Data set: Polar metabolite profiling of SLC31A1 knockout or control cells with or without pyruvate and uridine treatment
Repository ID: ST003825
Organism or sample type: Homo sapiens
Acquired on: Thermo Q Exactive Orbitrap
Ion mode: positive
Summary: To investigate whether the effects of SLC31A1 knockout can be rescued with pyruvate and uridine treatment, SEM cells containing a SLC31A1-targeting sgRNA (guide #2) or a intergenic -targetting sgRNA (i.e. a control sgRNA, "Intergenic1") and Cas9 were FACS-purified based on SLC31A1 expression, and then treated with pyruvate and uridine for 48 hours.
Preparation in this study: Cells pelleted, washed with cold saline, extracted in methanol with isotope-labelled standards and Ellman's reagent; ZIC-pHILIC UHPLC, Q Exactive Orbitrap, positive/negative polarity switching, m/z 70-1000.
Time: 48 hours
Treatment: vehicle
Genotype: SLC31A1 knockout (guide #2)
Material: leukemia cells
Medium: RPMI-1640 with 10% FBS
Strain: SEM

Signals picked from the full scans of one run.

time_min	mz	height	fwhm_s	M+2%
9.95	329.004	7.1e4	486	-
9.95	159.029	4.6e4	18	-
9.97	260.076	3.9e5	32	-
9.97	233.066	3.8e5	12	-
9.97	324.092	3.2e5	39	-
9.97	615.150	1.9e5	12	-
9.97	630.066	1.8e5	16	-
9.97	451.119	1.7e5	22	-
9.97	260.053	1.4e5	10	-
9.97	278.123	7.3e4	10	-
9.97	490.140	7.1e4	26	-
9.97	422.128	6.7e4	47	-
9.97	361.134	4.7e4	7	-
10.00	215.055	2.7e5	15	-
10.00	234.108	2.0e5	21	-
10.00	166.065	1.6e5	18	-
10.00	451.021	1.0e5	27	-
10.00	396.112	9.6e4	75	-
10.00	412.108	6.1e4	18	-
10.00	154.098	6.0e4	16	-
10.00	140.034	5.5e4	42	-
10.00	113.023	4.8e4	12	-
10.00	229.199	4.5e4	44	-
10.02	325.076	2.5e5	26	-
10.02	197.045	1.1e5	19	-
10.02	481.099	7.8e4	24	-
10.02	359.108	7.6e4	33	-
10.02	351.043	4.9e4	9	-
10.05	322.076	3.7e5	36	-
10.05	129.018	2.4e5	27	-
10.05	757.081	2.2e5	12	-
10.05	351.091	9.0e4	38	-
10.05	332.060	8.7e4	59	-
10.05	192.070	8.1e4	15	-
10.05	209.077	6.5e4	61	-
10.05	233.077	5.7e4	36	-
10.05	792.088	5.1e4	7	-
10.05	137.035	4.9e4	12	-
10.05	202.180	4.8e4	463	-
10.05	139.018	4.6e4	44	-
10.05	103.058	4.5e4	22	-
10.07	231.011	2.9e5	15	-
10.07	226.056	1.4e5	9	-
10.07	658.025	1.3e5	14	-
10.07	439.019	1.2e5	12	-
10.07	414.076	9.4e4	17	-
10.07	74.060	8.6e4	104	-
10.07	371.059	7.9e4	21	-
10.07	595.112	7.8e4	18	-
10.07	338.108	5.5e4	7	-
10.07	177.066	5.0e4	65	-
10.07	300.092	4.7e4	9	-
10.07	287.039	4.5e4	11	-
10.07	125.038	4.0e4	15	-
10.07	114.055	3.6e4	26	-
10.10	307.077	1.3e5	18	-
10.10	235.093	7.8e4	23	-
10.10	284.098	6.4e4	65	-
10.10	313.052	6.1e4	12	-
10.10	259.056	5.7e4	11	-
10.10	170.045	5.2e4	21	-
10.10	362.118	4.5e4	13	-
10.10	171.040	4.2e4	24	-
10.12	306.082	9.7e4	83	-
10.12	388.144	8.9e4	27	-
10.12	349.134	7.4e4	14	-
10.12	244.045	7.1e4	15	-
10.12	241.031	7.0e4	11	-
10.12	473.132	5.8e4	109	-
10.12	247.056	4.4e4	9	-
10.12	181.097	3.6e4	8	-
10.15	249.045	3.4e5	14	-
10.15	266.087	3.1e5	74	-
10.15	206.066	1.0e5	39	-
10.15	359.069	8.0e4	14	-
10.15	262.103	7.9e4	27	-
10.15	270.059	6.9e4	11	-
10.15	422.140	5.0e4	21	-
10.15	379.133	4.9e4	14	-
10.15	776.076	3.8e4	6	-
10.15	261.080	3.7e4	18	-
10.15	444.378	3.6e4	20	-
10.15	340.027	3.4e4	12	-
10.17	137.046	3.5e5	12	-
10.17	363.053	2.1e5	18	-
10.17	444.134	2.0e5	64	-
10.17	246.061	1.7e5	39	-
10.17	204.050	1.4e5	15	-
10.17	447.072	9.1e4	54	-
10.17	381.042	8.4e4	24	-
10.17	371.035	6.2e4	11	-
10.17	390.063	6.1e4	47	-
10.17	187.071	6.0e4	15	-
10.17	250.056	5.8e4	24	-
10.17	461.015	5.7e4	9	-
10.17	315.071	4.4e4	23	-
10.20	277.139	1.1e5	9	-
10.20	529.082	6.7e4	29	-
10.20	313.143	4.5e4	29	-
10.22	264.071	2.0e5	41	-
10.22	401.070	1.4e5	27	-
10.22	248.124	1.3e5	21	-
10.22	236.077	1.2e5	47	-
10.22	353.107	1.0e5	38	-
10.22	207.061	5.2e4	21	-
10.22	311.108	5.0e4	30	-
10.22	417.064	4.6e4	6	-
10.22	416.139	4.5e4	27	-
10.22	201.051	3.4e4	6	-
10.25	209.003	8.3e4	29	-
10.25	142.027	7.7e4	15	-
10.27	433.094	2.2e5	50	-
10.27	221.077	1.6e5	14	-
10.27	368.081	1.1e5	58	-
10.27	335.097	9.8e4	38	-
10.27	216.087	5.2e4	12	-
10.27	252.993	5.1e4	15	-
10.27	232.140	4.4e4	15	-
10.27	521.113	4.3e4	18	-
10.27	430.119	4.2e4	15	-
10.27	158.045	3.7e4	9	-
10.27	175.090	3.7e4	17	-
10.30	391.086	3.8e5	35	-
10.30	314.108	2.3e5	41	-
10.30	172.024	9.5e4	24	-
10.30	488.003	5.5e4	18	-
10.30	327.070	5.2e4	44	-
10.30	402.124	4.6e4	6	-
10.30	180.045	3.8e4	24	-
10.30	454.154	3.2e4	17	-
10.32	171.186	4.1e4	223	-
10.35	112.050	5.3e4	18	-
10.37	324.058	3.4e5	12	-
10.37	248.087	7.6e4	23	-
10.37	482.114	7.2e4	26	-
10.37	267.090	3.6e4	11	-
10.40	314.075	1.6e5	17	-
10.40	357.055	7.7e4	11	-
10.40	283.019	6.0e4	15	-
10.40	360.054	5.9e4	27	-
10.40	507.102	4.0e4	12	-
10.42	369.053	2.4e5	14	-
10.42	312.092	1.6e5	40	-
10.42	319.076	1.3e5	44	-
10.42	390.102	1.1e5	62	-
10.42	243.026	8.9e4	17	-
10.42	409.111	8.5e4	21	-
10.42	387.102	5.8e4	12	-
10.42	385.087	4.9e4	15	-
10.42	304.102	4.6e4	12	-
10.42	164.128	4.4e4	11	-
10.42	322.112	4.2e4	11	-
10.42	485.053	3.7e4	9	-
10.42	168.066	3.5e4	14	-
10.42	330.064	3.5e4	9	-
10.42	362.118	3.2e4	15	-
10.42	128.071	2.9e4	11	-
10.45	484.129	1.3e5	23	-
10.45	386.094	1.2e5	20	-
10.45	489.085	9.9e4	17	-
10.45	421.108	6.1e4	51	-
10.45	423.124	4.8e4	47	-
10.45	290.146	4.8e4	6	-
10.48	273.072	1.5e5	15	-
10.48	440.102	8.9e4	29	-
10.48	618.147	6.2e4	15	-
10.48	430.106	5.7e4	17	-
10.48	285.093	5.0e4	9	-
10.48	478.062	4.5e4	8	-
10.48	340.122	4.1e4	11	-
10.48	181.097	3.9e4	14	-
10.48	338.108	3.0e4	21	-
10.50	223.075	3.5e5	14	-
10.50	345.042	1.9e5	15	-
10.50	408.112	1.9e5	56	-
10.50	259.045	1.7e5	27	-
10.50	442.118	1.6e5	52	-
10.50	285.071	9.9e4	32	-
10.50	363.032	7.1e4	18	-
10.50	300.038	5.0e4	24	-
10.50	262.139	4.1e4	6	-
10.50	311.179	3.5e4	20	-
10.50	524.125	3.3e4	12	-
10.53	364.098	3.8e5	35	-
10.53	347.058	3.7e5	18	-
10.53	184.049	1.8e5	15	-
10.53	431.078	1.5e5	36	-
10.53	389.069	1.1e5	56	-
10.53	389.129	7.9e4	12	-
10.53	366.101	6.1e4	99	-
10.53	476.115	5.6e4	11	-
10.53	598.142	5.6e4	8	-
10.53	421.096	5.5e4	59	-
10.53	517.131	4.5e4	29	-
10.53	360.092	4.2e4	55	-
10.55	227.055	2.6e5	15	-
10.55	318.092	1.9e5	14	-
10.55	370.133	1.7e5	17	-
10.55	274.056	1.7e5	26	-
10.55	200.056	1.2e5	18	-
